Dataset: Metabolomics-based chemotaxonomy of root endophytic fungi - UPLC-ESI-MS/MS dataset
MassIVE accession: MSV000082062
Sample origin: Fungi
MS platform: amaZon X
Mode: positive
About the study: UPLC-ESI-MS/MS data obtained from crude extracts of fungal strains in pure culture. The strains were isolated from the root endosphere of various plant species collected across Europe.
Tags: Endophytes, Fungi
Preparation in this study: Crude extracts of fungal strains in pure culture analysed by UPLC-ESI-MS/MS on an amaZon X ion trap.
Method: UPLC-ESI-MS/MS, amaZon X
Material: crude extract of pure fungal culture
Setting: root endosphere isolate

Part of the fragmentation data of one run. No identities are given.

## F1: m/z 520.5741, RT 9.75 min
184.0265:49 502.2830:100 503.2845:22 504.2877:6

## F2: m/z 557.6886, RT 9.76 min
241.1501:12 309.0981:9 409.2266:11 415.3813:9 445.2138:7 455.1799:7 460.2629:8 499.2853:9 521.3555:55 522.2373:12 538.2854:23 539.3422:25 540.2924:100 541.3270:36

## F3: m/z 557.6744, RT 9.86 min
243.2284:22 261.2097:20 279.2192:100 280.1862:12 403.3794:41 404.3486:10 429.4361:7 521.3962:51 522.3260:14 538.2906:15 539.3910:62 540.3669:65 541.3260:9 555.1983:7

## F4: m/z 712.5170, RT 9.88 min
416.1657:4 417.1380:9 600.3401:12 601.2884:4 676.4353:6 692.3113:16 693.4105:14 694.4067:100 695.4010:47 696.4266:14 710.4582:9

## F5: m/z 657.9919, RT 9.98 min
245.1225:19 293.0931:8 331.2418:12 333.1797:8 361.1650:18 377.1523:18 379.1882:53 380.1677:15 414.1205:100 415.1387:30 600.1921:18 638.1514:8 639.2446:8 640.2958:10

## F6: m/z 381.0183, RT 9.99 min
229.1562:31 265.1301:15 267.1241:16 275.1345:26 293.1030:31 305.1597:17 317.1805:18 319.1595:19 321.2288:23 335.1626:47 361.1635:91 362.1466:19 363.1693:100 364.2014:18

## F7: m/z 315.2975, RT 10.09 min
165.0534:15 250.1363:52 250.2434:16 253.1655:28 254.2096:23 255.1265:19 268.1204:30 279.2113:48 280.1633:59 292.9594:45 295.1810:83 296.2953:100 297.0201:51 297.1719:15

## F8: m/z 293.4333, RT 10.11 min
109.0927:28 137.0469:100 138.0746:10 147.1211:9 155.0687:8 163.1415:7 165.1156:59 173.0749:11 191.1648:7 215.1273:10 239.1395:18 257.1320:26 275.1531:94 276.1603:16

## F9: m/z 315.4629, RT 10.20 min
157.0526:7 177.2266:25 224.1159:9 227.1429:26 239.0860:7 241.3058:11 255.0896:11 268.2929:49 269.1920:9 273.0218:7 279.1590:21 287.0567:9 296.2166:100 297.2043:20

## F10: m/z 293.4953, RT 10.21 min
105.1152:9 109.1032:22 137.0580:80 145.0702:9 147.1755:8 154.9849:9 163.1110:7 165.1200:45 173.0555:6 177.1310:8 239.1769:11 257.1371:14 275.1633:100 276.1237:8

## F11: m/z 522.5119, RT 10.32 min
184.0589:100 185.0179:4 504.2890:90 505.2784:23

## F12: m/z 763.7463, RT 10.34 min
691.2337:16 702.3582:21 716.1559:15 717.3665:18 718.4258:23 719.3076:35 720.4177:17 725.3743:15 726.4419:17 727.3329:18 743.4234:100 744.3277:75 745.3203:59 746.3282:32

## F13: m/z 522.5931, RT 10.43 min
184.0520:60 397.1476:9 439.1114:18 440.1118:5 441.1336:25 459.2802:9 480.1983:7 481.1631:5 500.5177:5 503.2303:8 503.4691:5 504.3055:100 505.2941:30 506.3593:13

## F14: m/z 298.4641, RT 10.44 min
158.1967:36 200.0198:11 211.1149:12 239.1613:12 243.1610:30 251.0279:15 263.2169:13 269.1259:26 279.0822:46 279.3174:14 279.7791:13 280.1785:33 281.1766:100 281.2831:26

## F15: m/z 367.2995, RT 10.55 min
157.1372:18 187.1569:33 225.1657:31 227.1643:97 228.1786:28 229.1781:45 251.1033:18 253.1628:22 271.1370:19 279.1859:18 307.1999:32 321.2291:100 322.2411:27 349.2404:41

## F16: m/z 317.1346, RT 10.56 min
133.9907:19 177.0755:17 211.1775:13 241.0535:14 252.2408:22 269.1779:12 270.2745:15 273.1237:14 282.3340:12 286.9930:17 297.0741:60 297.2930:100 299.0333:15 307.0843:18

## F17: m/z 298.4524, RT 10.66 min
100.0244:19 134.1783:18 137.0058:35 158.1467:19 159.1157:23 163.1278:17 198.9910:48 248.9284:18 250.2303:20 260.2529:40 277.1772:48 279.1268:100 280.2846:20 281.1022:24

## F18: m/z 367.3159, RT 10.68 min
161.1372:17 187.1018:29 215.1707:18 225.0930:22 227.1474:56 229.1597:30 251.1393:19 253.1818:25 267.1693:19 271.0743:17 305.1673:20 307.2271:24 321.2152:100 349.1827:62

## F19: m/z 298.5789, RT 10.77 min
119.1470:4 121.0218:5 137.0396:17 146.1157:5 185.1152:5 224.1785:5 233.2474:10 261.1686:23 266.9907:12 279.2279:100 280.0536:5

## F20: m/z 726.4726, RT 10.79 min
245.0499:5 280.2659:6 326.2566:8 337.1221:5 339.1445:21 355.1391:6 370.2735:100 371.2494:16 464.2218:5 641.2674:12 706.3818:23 707.4427:10 708.3636:81 709.3400:33

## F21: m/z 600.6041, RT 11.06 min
546.4822:100 547.4491:37 548.5034:10 564.5062:79 565.5070:38 566.4386:11 581.4192:13 582.4495:77 583.4198:25

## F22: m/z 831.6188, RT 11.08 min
375.2475:4 391.3241:5 417.1958:20 419.2019:100 420.1809:20 435.1705:60 436.2105:14 637.1709:5 811.4113:15 812.4486:10 814.3806:5 825.5370:5

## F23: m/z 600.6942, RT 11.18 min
415.2449:8 536.3896:6 540.3954:8 546.4783:85 547.5269:46 548.3829:7 563.4344:10 564.4733:90 565.4659:34 566.4495:7 581.4629:32 582.4192:100 583.3671:44 584.3997:5

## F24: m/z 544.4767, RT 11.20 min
355.1372:19 377.2953:100 378.2997:23 401.3694:23 411.2765:19 432.2568:42 463.1812:21 499.2359:29 500.3954:62 507.2544:31 508.2802:32 525.3090:94 526.2936:90 527.2806:57

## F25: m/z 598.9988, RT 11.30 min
534.4883:23 535.4803:9 546.4512:21 562.4666:88 563.4663:41 564.4543:29 580.4618:100 581.4553:40 582.4323:26

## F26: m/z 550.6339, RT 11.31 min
171.0484:8 236.0715:100 237.0671:12 238.0623:15 294.1001:25 295.1285:7 298.0693:11 438.2523:17 447.3954:7 465.2465:8 531.2984:9 532.2808:17 533.1591:12 534.2737:7

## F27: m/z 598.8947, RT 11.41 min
534.4611:12 535.4637:4 546.4614:48 552.4329:5 562.4341:60 563.4474:34 564.4230:50 579.5123:12 580.4514:100 581.4001:21 582.4584:34

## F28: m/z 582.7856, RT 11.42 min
546.4894:100 547.4716:47 548.4956:14 563.3831:11 564.4310:44 564.9681:4 565.3875:16

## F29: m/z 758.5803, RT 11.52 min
340.2471:5 404.3326:5 420.3326:59 421.3490:11 422.2935:9 440.1974:4 478.3005:6 502.2026:6 720.3751:4 738.3293:8 739.3646:6 740.4214:100 741.3631:40 742.3782:7

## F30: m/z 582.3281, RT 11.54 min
534.4670:8 535.4532:9 546.5451:7 562.4764:100 563.4438:69 564.4482:16

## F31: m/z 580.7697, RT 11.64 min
533.3315:4 534.5704:11 535.4758:6 546.5457:5 552.4346:5 562.4672:100 563.4375:39 564.4338:13

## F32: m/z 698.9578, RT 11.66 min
245.1354:39 277.1371:12 295.0453:15 319.1386:11 337.1085:36 339.0860:16 344.2700:19 354.1105:14 355.1385:100 357.1267:9 679.4944:17 680.3388:52 681.3359:25 682.4303:87

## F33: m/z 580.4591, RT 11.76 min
514.4197:8 532.4634:84 533.4459:48 534.4259:25 535.4570:7 546.4652:19 550.4846:61 551.4341:43 552.4089:13 560.5090:10 561.5380:7 562.4374:100 563.4271:38 564.4371:10

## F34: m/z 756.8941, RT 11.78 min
420.3111:100 421.2816:30 440.1859:34 502.1622:49 694.4753:25 696.3711:48 697.3771:24 710.4033:37 711.4170:24 736.4434:51 737.3896:46 738.3807:41 740.3987:21 751.4760:61

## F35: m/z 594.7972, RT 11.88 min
548.4919:27 549.4991:14 550.5181:5 566.4668:9 576.4670:100 577.4677:32 578.4747:10

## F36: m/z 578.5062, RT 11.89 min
284.2065:9 514.3925:6 531.4154:6 532.4436:100 533.4548:35 534.4407:29 549.4681:25 550.4436:92 551.4323:43 552.3929:6 559.3531:12 560.4231:23 562.4167:44 562.5891:7

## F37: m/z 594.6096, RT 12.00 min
532.5062:6 548.5028:28 549.5111:12 550.4615:6 560.5004:21 566.4651:9 574.5532:5 575.4563:50 576.4396:100 576.9017:4 577.4491:46 578.4409:18

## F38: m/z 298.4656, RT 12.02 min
112.0533:42 157.0219:44 166.9593:58 213.0744:36 241.1779:39 247.1781:42 248.9287:33 250.0911:55 250.9910:51 253.0993:46 268.1780:53 279.0408:56 279.2214:74 281.1544:100

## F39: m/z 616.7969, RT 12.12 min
580.4221:100 581.4005:41 582.4944:8 598.4324:24 599.4263:6

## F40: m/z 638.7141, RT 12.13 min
279.2430:5 314.1942:4 325.1664:4 354.1577:7 382.2294:8 508.1991:5 576.4529:100 577.4431:37 578.4843:7 602.4338:4 619.3226:6 620.4572:54 621.4835:22 622.4247:9

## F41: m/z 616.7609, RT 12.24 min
499.3350:11 569.3646:5 579.4593:5 580.4235:100 581.4305:43 582.4290:6 583.4225:24 584.4257:4 597.4430:19 598.3938:31 599.0774:8 599.3987:13 600.3621:4 601.1807:69

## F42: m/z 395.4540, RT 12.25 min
251.1144:24 253.1928:14 269.1306:30 271.1407:9 293.1946:34 294.2887:8 297.1721:9 307.1723:24 311.1689:85 312.1245:14 325.1967:10 335.1702:9 377.2719:100 378.2592:25

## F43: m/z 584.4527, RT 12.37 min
280.2580:10 281.2226:4 310.2477:18 311.2602:9 326.2845:16 327.2450:13 328.3048:6 371.1519:6 548.4784:16 549.4454:12 564.4304:72 565.4738:100 566.4135:43 567.4351:6

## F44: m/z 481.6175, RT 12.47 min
355.1853:100 356.1792:20 453.3386:47 463.2332:5 464.2390:7

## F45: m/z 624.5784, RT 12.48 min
546.4722:100 547.4607:53 548.4916:9 564.4513:17 565.4683:4 596.4864:5 606.4468:25 607.4238:8

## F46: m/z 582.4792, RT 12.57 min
271.0261:12 280.2375:26 302.0250:18 310.2614:12 326.2256:30 461.1792:14 532.2542:19 533.3113:21 534.3578:12 562.4935:36 563.4569:29 564.4543:100 565.4012:45 566.4361:26

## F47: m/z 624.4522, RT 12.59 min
534.5689:12 535.5095:8 546.4843:23 547.5310:11 562.4863:100 563.4318:81 564.4681:23 594.4824:13 595.4716:9 606.4131:9 607.4786:8

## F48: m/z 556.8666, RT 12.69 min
282.2631:100 283.2301:13 300.2598:70 301.2480:15 520.4626:23 521.4784:10 538.5154:59 539.3638:31 540.4883:8

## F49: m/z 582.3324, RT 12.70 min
271.0651:23 280.2083:65 281.2436:28 302.1663:24 308.1837:52 310.2394:37 326.1833:77 530.4927:29 548.5626:77 562.4572:33 563.4266:45 564.4656:82 565.4480:26 566.4530:100

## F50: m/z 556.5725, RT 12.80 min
282.2653:18 298.2722:100 299.2568:57 300.2426:12 301.1971:4 519.4479:5 520.4932:4 536.4567:12 537.4764:15 538.4878:9 539.3566:10

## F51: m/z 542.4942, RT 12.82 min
161.0828:53 248.0366:64 261.2311:76 262.2106:52 263.2265:87 481.2679:51 501.0753:33 505.1852:53 506.3358:37 507.3459:42 522.5197:29 523.3878:100 524.3665:83 525.3143:81

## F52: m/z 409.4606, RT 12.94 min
223.0945:24 239.1701:9 249.1240:15 265.1187:16 267.1484:19 283.1383:9 284.1472:27 285.1408:18 307.1677:31 321.1834:13 365.2473:39 373.2868:8 391.2392:100 392.2483:22

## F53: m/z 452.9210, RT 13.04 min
172.1783:6 184.2155:6 295.0945:12 309.1600:36 310.3198:18 312.3647:100 313.3419:23 325.1339:20 411.1993:26 413.1767:23 431.8564:9 433.2265:11 433.6566:6 435.3757:7

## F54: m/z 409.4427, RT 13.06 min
223.0664:27 249.0845:14 265.0767:11 267.1078:33 283.1205:9 284.1002:25 285.1724:15 289.0697:14 307.1708:11 365.2406:35 373.2477:17 390.3486:17 391.2617:100 392.3156:13

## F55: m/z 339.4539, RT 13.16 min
135.0531:6 168.1078:10 215.2410:10 218.9593:6 219.1828:7 233.2891:8 241.1854:11 268.7097:10 269.1661:7 297.2248:6 298.1157:11 303.3156:26 321.3295:100 323.3258:8

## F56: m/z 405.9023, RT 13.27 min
147.0550:15 225.1348:22 237.0970:18 239.0893:17 254.1146:15 255.1189:48 263.1321:24 265.0410:23 267.1422:19 268.1774:44 281.1579:20 283.1038:91 365.2382:100 379.2155:13

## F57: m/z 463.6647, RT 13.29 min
313.2058:8 355.2007:100 356.2294:28 402.2914:13 404.2356:21 419.2472:11 421.3792:9 423.0454:14 427.2037:11 444.4154:17 445.2973:58 446.2438:57 447.2269:24 450.9280:7

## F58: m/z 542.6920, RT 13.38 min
161.0484:55 162.0740:11 175.1569:9 178.0705:43 179.0494:12 208.0306:13 230.0356:9 245.2084:26 248.0158:100 249.0233:14 263.1909:86 264.2009:12 482.2954:9 510.3071:11

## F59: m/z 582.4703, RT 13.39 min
227.9930:17 302.0765:29 490.2422:86 491.2401:36 492.3039:15 533.2208:26 534.2302:55 562.4405:59 563.5006:59 564.3539:100 564.5869:18 565.2158:20 565.3903:19 566.5363:28

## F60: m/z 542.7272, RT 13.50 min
161.0447:61 178.0415:35 230.0536:25 245.1646:48 247.9862:100 249.0288:27 263.2754:77 265.2233:29 500.9438:27 506.3965:28 512.3256:22 518.6594:24 524.3877:54 526.3226:29
